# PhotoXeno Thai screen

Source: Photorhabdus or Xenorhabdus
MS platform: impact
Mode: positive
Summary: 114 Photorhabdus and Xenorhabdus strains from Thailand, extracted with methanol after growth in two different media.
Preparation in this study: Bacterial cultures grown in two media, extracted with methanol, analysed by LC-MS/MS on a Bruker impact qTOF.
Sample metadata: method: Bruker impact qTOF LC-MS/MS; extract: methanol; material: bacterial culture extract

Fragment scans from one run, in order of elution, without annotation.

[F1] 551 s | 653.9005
m/z 102.066 intensiteit 45.4, m/z 117.090 intensiteit 56.2, m/z 124.080 intensiteit 52.1, m/z 133.085 intensiteit 100.0, m/z 144.077 intensiteit 22.4, m/z 146.093 intensiteit 39.2, m/z 177.112 intensiteit 50.2, m/z 221.138 intensiteit 22.2, m/z 356.218 intensiteit 54.6, m/z 469.301 intensiteit 21.9

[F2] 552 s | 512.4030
m/z 100.111 intensiteit 11.7, m/z 102.067 intensiteit 25.0, m/z 124.080 intensiteit 17.7, m/z 129.102 intensiteit 22.5, m/z 130.086 intensiteit 85.4, m/z 133.084 intensiteit 48.0, m/z 147.112 intensiteit 100.0, m/z 177.112 intensiteit 21.0, m/z 338.304 intensiteit 38.3, m/z 512.406 intensiteit 69.3

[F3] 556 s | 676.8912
m/z 102.066 intensiteit 43.8, m/z 117.090 intensiteit 19.9, m/z 124.080 intensiteit 45.6, m/z 133.085 intensiteit 100.0, m/z 144.076 intensiteit 16.3, m/z 146.093 intensiteit 33.5, m/z 155.099 intensiteit 19.2, m/z 157.122 intensiteit 17.0, m/z 166.090 intensiteit 18.5, m/z 177.112 intensiteit 45.9

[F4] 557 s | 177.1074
m/z 101.002 intensiteit 100.0, m/z 106.999 intensiteit 37.9, m/z 117.069 intensiteit 34.8, m/z 128.062 intensiteit 20.1, m/z 128.105 intensiteit 17.9, m/z 132.100 intensiteit 27.0, m/z 134.954 intensiteit 18.8, m/z 144.045 intensiteit 37.0, m/z 159.070 intensiteit 22.9, m/z 174.092 intensiteit 54.5

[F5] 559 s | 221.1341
m/z 96.935 intensiteit 12.0, m/z 117.058 intensiteit 14.8, m/z 118.924 intensiteit 24.1, m/z 134.954 intensiteit 23.5, m/z 135.093 intensiteit 11.8, m/z 189.069 intensiteit 18.2, m/z 190.076 intensiteit 15.4, m/z 191.085 intensiteit 100.0, m/z 192.091 intensiteit 35.9, m/z 203.089 intensiteit 10.6

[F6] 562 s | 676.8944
m/z 102.067 intensiteit 51.0, m/z 117.090 intensiteit 28.6, m/z 124.080 intensiteit 63.2, m/z 133.085 intensiteit 100.0, m/z 146.093 intensiteit 28.7, m/z 177.112 intensiteit 49.9, m/z 253.155 intensiteit 90.6, m/z 271.165 intensiteit 50.8, m/z 342.239 intensiteit 38.1, m/z 370.234 intensiteit 91.5

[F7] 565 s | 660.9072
m/z 102.066 intensiteit 62.3, m/z 117.090 intensiteit 40.5, m/z 124.080 intensiteit 59.4, m/z 133.085 intensiteit 100.0, m/z 146.094 intensiteit 33.7, m/z 177.112 intensiteit 60.2, m/z 253.155 intensiteit 27.4, m/z 342.239 intensiteit 24.7, m/z 370.234 intensiteit 66.9, m/z 483.317 intensiteit 37.7

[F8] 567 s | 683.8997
m/z 102.066 intensiteit 57.2, m/z 117.090 intensiteit 40.2, m/z 124.080 intensiteit 56.3, m/z 133.085 intensiteit 100.0, m/z 177.112 intensiteit 42.8, m/z 267.171 intensiteit 67.1, m/z 356.255 intensiteit 32.5, m/z 384.249 intensiteit 76.5, m/z 679.882 intensiteit 41.1, m/z 680.387 intensiteit 35.7

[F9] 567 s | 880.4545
m/z 102.067 intensiteit 6.5, m/z 117.090 intensiteit 8.5, m/z 124.079 intensiteit 6.9, m/z 133.085 intensiteit 16.8, m/z 146.095 intensiteit 4.1, m/z 166.090 intensiteit 7.3, m/z 177.114 intensiteit 9.0, m/z 221.139 intensiteit 6.9, m/z 781.387 intensiteit 4.5, m/z 880.454 intensiteit 100.0

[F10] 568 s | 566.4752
m/z 102.066 intensiteit 84.8, m/z 117.090 intensiteit 16.7, m/z 124.080 intensiteit 54.2, m/z 133.085 intensiteit 100.0, m/z 144.076 intensiteit 14.4, m/z 146.093 intensiteit 33.1, m/z 168.106 intensiteit 13.6, m/z 177.112 intensiteit 38.2, m/z 188.103 intensiteit 13.9, m/z 566.476 intensiteit 41.4

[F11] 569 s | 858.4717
m/z 99.079 intensiteit 42.8, m/z 117.090 intensiteit 34.4, m/z 124.079 intensiteit 41.8, m/z 133.085 intensiteit 100.0, m/z 144.077 intensiteit 29.1, m/z 166.091 intensiteit 33.9, m/z 177.113 intensiteit 62.5, m/z 197.130 intensiteit 32.4, m/z 315.168 intensiteit 39.6, m/z 440.243 intensiteit 53.9

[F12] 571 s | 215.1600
m/z 98.058 intensiteit 52.2, m/z 99.080 intensiteit 15.6, m/z 100.075 intensiteit 18.9, m/z 112.028 intensiteit 20.6, m/z 121.076 intensiteit 22.2, m/z 134.954 intensiteit 37.2, m/z 155.072 intensiteit 23.9, m/z 189.068 intensiteit 19.4, m/z 191.086 intensiteit 100.0, m/z 192.092 intensiteit 31.7

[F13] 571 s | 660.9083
m/z 99.079 intensiteit 19.4, m/z 102.066 intensiteit 52.3, m/z 117.090 intensiteit 25.9, m/z 124.080 intensiteit 55.7, m/z 133.085 intensiteit 100.0, m/z 146.093 intensiteit 36.5, m/z 155.098 intensiteit 24.2, m/z 168.107 intensiteit 20.3, m/z 177.112 intensiteit 56.3, m/z 221.139 intensiteit 22.5

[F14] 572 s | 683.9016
m/z 102.066 intensiteit 45.9, m/z 117.090 intensiteit 34.2, m/z 124.080 intensiteit 53.3, m/z 133.085 intensiteit 100.0, m/z 144.076 intensiteit 20.9, m/z 146.093 intensiteit 36.4, m/z 155.099 intensiteit 24.5, m/z 166.090 intensiteit 20.6, m/z 177.112 intensiteit 60.4, m/z 384.249 intensiteit 19.7

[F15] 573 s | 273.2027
m/z 95.084 intensiteit 100.0, m/z 96.088 intensiteit 13.0, m/z 97.101 intensiteit 6.3, m/z 98.092 intensiteit 3.0, m/z 109.100 intensiteit 20.7, m/z 111.114 intensiteit 5.3, m/z 123.119 intensiteit 6.7, m/z 197.128 intensiteit 3.1, m/z 252.268 intensiteit 79.8, m/z 253.274 intensiteit 19.5

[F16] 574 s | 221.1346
m/z 105.069 intensiteit 17.2, m/z 117.057 intensiteit 25.3, m/z 134.957 intensiteit 10.7, m/z 175.975 intensiteit 15.7, m/z 189.103 intensiteit 10.7, m/z 190.075 intensiteit 24.1, m/z 191.000 intensiteit 14.9, m/z 191.086 intensiteit 100.0, m/z 192.088 intensiteit 28.3, m/z 207.033 intensiteit 12.3

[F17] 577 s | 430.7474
m/z 120.080 intensiteit 87.6, m/z 169.134 intensiteit 23.1, m/z 190.123 intensiteit 100.0, m/z 191.126 intensiteit 12.1, m/z 197.128 intensiteit 16.4, m/z 199.144 intensiteit 11.4, m/z 217.155 intensiteit 27.1, m/z 218.118 intensiteit 38.5, m/z 301.155 intensiteit 88.2, m/z 302.158 intensiteit 17.3

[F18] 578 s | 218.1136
m/z 115.052 intensiteit 8.1, m/z 120.080 intensiteit 10.0, m/z 134.954 intensiteit 12.9, m/z 165.071 intensiteit 20.4, m/z 170.097 intensiteit 8.5, m/z 191.086 intensiteit 100.0, m/z 192.091 intensiteit 37.3, m/z 193.090 intensiteit 9.4, m/z 207.033 intensiteit 13.5, m/z 209.008 intensiteit 14.7

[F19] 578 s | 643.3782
m/z 102.066 intensiteit 51.9, m/z 117.090 intensiteit 25.5, m/z 124.080 intensiteit 30.2, m/z 129.101 intensiteit 18.2, m/z 133.085 intensiteit 63.9, m/z 144.076 intensiteit 13.6, m/z 146.093 intensiteit 19.3, m/z 177.112 intensiteit 28.1, m/z 639.391 intensiteit 100.0, m/z 640.393 intensiteit 23.4

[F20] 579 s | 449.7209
m/z 299.740 intensiteit 3.3, m/z 311.259 intensiteit 12.4, m/z 327.651 intensiteit 6.0, m/z 350.655 intensiteit 6.8, m/z 377.186 intensiteit 19.4, m/z 377.686 intensiteit 4.3, m/z 400.189 intensiteit 54.8, m/z 400.691 intensiteit 31.9, m/z 401.190 intensiteit 5.7, m/z 449.724 intensiteit 100.0

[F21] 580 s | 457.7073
m/z 190.122 intensiteit 12.8, m/z 336.140 intensiteit 19.0, m/z 337.139 intensiteit 13.5, m/z 385.173 intensiteit 100.0, m/z 385.674 intensiteit 44.3, m/z 386.175 intensiteit 91.6, m/z 386.675 intensiteit 35.0, m/z 387.171 intensiteit 34.4, m/z 434.709 intensiteit 14.7, m/z 457.711 intensiteit 92.2

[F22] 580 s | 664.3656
m/z 102.066 intensiteit 21.9, m/z 133.085 intensiteit 32.2, m/z 143.118 intensiteit 22.1, m/z 182.118 intensiteit 45.7, m/z 187.108 intensiteit 28.8, m/z 253.155 intensiteit 100.0, m/z 271.166 intensiteit 40.6, m/z 329.182 intensiteit 23.0, m/z 342.239 intensiteit 22.0, m/z 370.234 intensiteit 51.9

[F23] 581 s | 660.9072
m/z 102.066 intensiteit 25.4, m/z 124.080 intensiteit 23.5, m/z 133.085 intensiteit 44.3, m/z 177.112 intensiteit 22.9, m/z 253.155 intensiteit 91.1, m/z 271.165 intensiteit 50.7, m/z 342.239 intensiteit 31.3, m/z 370.234 intensiteit 100.0, m/z 483.317 intensiteit 45.9, m/z 561.350 intensiteit 25.4

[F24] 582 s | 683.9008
m/z 102.066 intensiteit 52.1, m/z 117.090 intensiteit 24.1, m/z 124.080 intensiteit 53.6, m/z 133.085 intensiteit 100.0, m/z 146.093 intensiteit 31.8, m/z 177.112 intensiteit 48.4, m/z 267.170 intensiteit 27.8, m/z 384.250 intensiteit 42.9, m/z 679.883 intensiteit 31.2, m/z 680.386 intensiteit 26.4

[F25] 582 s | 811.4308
m/z 102.066 intensiteit 11.5, m/z 117.091 intensiteit 4.1, m/z 124.080 intensiteit 10.4, m/z 133.086 intensiteit 18.7, m/z 144.077 intensiteit 4.7, m/z 146.093 intensiteit 5.7, m/z 166.090 intensiteit 3.8, m/z 177.112 intensiteit 8.3, m/z 698.352 intensiteit 4.0, m/z 811.433 intensiteit 100.0

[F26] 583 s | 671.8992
m/z 99.079 intensiteit 18.2, m/z 102.066 intensiteit 48.7, m/z 117.090 intensiteit 25.0, m/z 124.080 intensiteit 56.4, m/z 133.085 intensiteit 100.0, m/z 146.093 intensiteit 38.6, m/z 155.098 intensiteit 21.3, m/z 168.107 intensiteit 18.3, m/z 177.112 intensiteit 46.4, m/z 221.138 intensiteit 20.0

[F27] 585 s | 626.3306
m/z 102.066 intensiteit 68.2, m/z 117.090 intensiteit 29.5, m/z 124.080 intensiteit 55.9, m/z 133.086 intensiteit 100.0, m/z 144.076 intensiteit 19.4, m/z 146.093 intensiteit 28.4, m/z 155.099 intensiteit 16.2, m/z 166.090 intensiteit 14.8, m/z 177.112 intensiteit 34.6, m/z 626.333 intensiteit 25.7

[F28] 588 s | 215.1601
m/z 98.059 intensiteit 27.5, m/z 103.051 intensiteit 16.9, m/z 134.083 intensiteit 17.5, m/z 138.068 intensiteit 18.0, m/z 138.104 intensiteit 24.3, m/z 143.047 intensiteit 16.9, m/z 191.086 intensiteit 100.0, m/z 192.098 intensiteit 17.5, m/z 211.143 intensiteit 24.9, m/z 213.064 intensiteit 22.8

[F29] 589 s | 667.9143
m/z 102.066 intensiteit 50.3, m/z 117.090 intensiteit 36.7, m/z 124.080 intensiteit 56.1, m/z 133.085 intensiteit 100.0, m/z 144.077 intensiteit 18.8, m/z 146.093 intensiteit 41.5, m/z 155.099 intensiteit 24.2, m/z 166.090 intensiteit 16.4, m/z 177.112 intensiteit 52.9, m/z 221.138 intensiteit 22.1

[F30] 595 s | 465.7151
m/z 139.086 intensiteit 64.2, m/z 239.080 intensiteit 41.2, m/z 286.103 intensiteit 55.9, m/z 287.105 intensiteit 46.8, m/z 385.173 intensiteit 79.2, m/z 385.674 intensiteit 44.2, m/z 386.175 intensiteit 77.5, m/z 386.677 intensiteit 43.7, m/z 392.182 intensiteit 68.5, m/z 393.181 intensiteit 100.0
